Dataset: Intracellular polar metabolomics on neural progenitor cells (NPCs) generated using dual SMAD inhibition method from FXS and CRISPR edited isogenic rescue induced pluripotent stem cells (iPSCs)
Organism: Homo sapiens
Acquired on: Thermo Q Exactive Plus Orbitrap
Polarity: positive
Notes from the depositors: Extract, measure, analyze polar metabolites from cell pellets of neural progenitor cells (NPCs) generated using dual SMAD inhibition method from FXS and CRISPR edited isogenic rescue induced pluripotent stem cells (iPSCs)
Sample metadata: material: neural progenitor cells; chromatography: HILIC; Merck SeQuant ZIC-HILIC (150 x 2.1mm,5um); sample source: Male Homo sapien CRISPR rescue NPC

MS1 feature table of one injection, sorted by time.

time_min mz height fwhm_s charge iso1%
8.21 238.118 1.9e5 10 - -
8.21 198.123 1.5e5 27 - -
8.21 132.115 1.5e5 17 - -
8.21 82.066 1.5e5 20 - -
8.23 145.133 6.2e5 26 - -
8.23 92.017 6.1e5 13 - -
8.23 542.068 5.1e5 14 1 26
8.23 315.114 5.0e5 17 - -
8.23 173.092 4.5e5 16 - -
8.23 185.032 4.5e5 13 - -
8.23 226.049 2.3e5 10 - -
8.23 524.057 2.1e5 13 - -
8.23 105.045 1.9e5 20 - -
8.23 367.150 1.8e5 14 - -
8.23 133.076 1.7e5 21 - -
8.23 374.214 1.7e5 11 - -
8.23 143.154 1.4e5 35 - -
8.23 337.096 1.4e5 16 - -
8.23 154.097 1.4e5 30 - -
8.23 84.052 9.9e4 8 - -
8.26 128.071 5.6e5 50 - -
8.26 103.087 5.5e5 14 - -
8.26 85.029 5.0e5 17 - -
8.26 84.047 4.0e5 10 - -
8.26 126.022 3.8e5 14 - -
8.26 84.042 3.8e5 11 - -
8.26 79.042 3.4e5 17 - -
8.26 147.093 3.0e5 13 - -
8.26 428.036 2.7e5 16 - -
8.26 130.037 2.6e5 11 - -
8.26 147.062 2.6e5 16 - -
8.26 239.102 2.4e5 14 - -
8.26 331.092 2.0e5 14 - -
8.26 95.013 1.9e5 13 - -
8.26 222.181 1.6e5 8 - -
8.26 281.061 1.5e5 11 - -
8.26 84.037 1.4e5 14 - -
8.26 84.069 1.0e5 11 - -
8.26 136.076 1.0e5 24 - -
8.28 211.107 4.8e5 26 - -
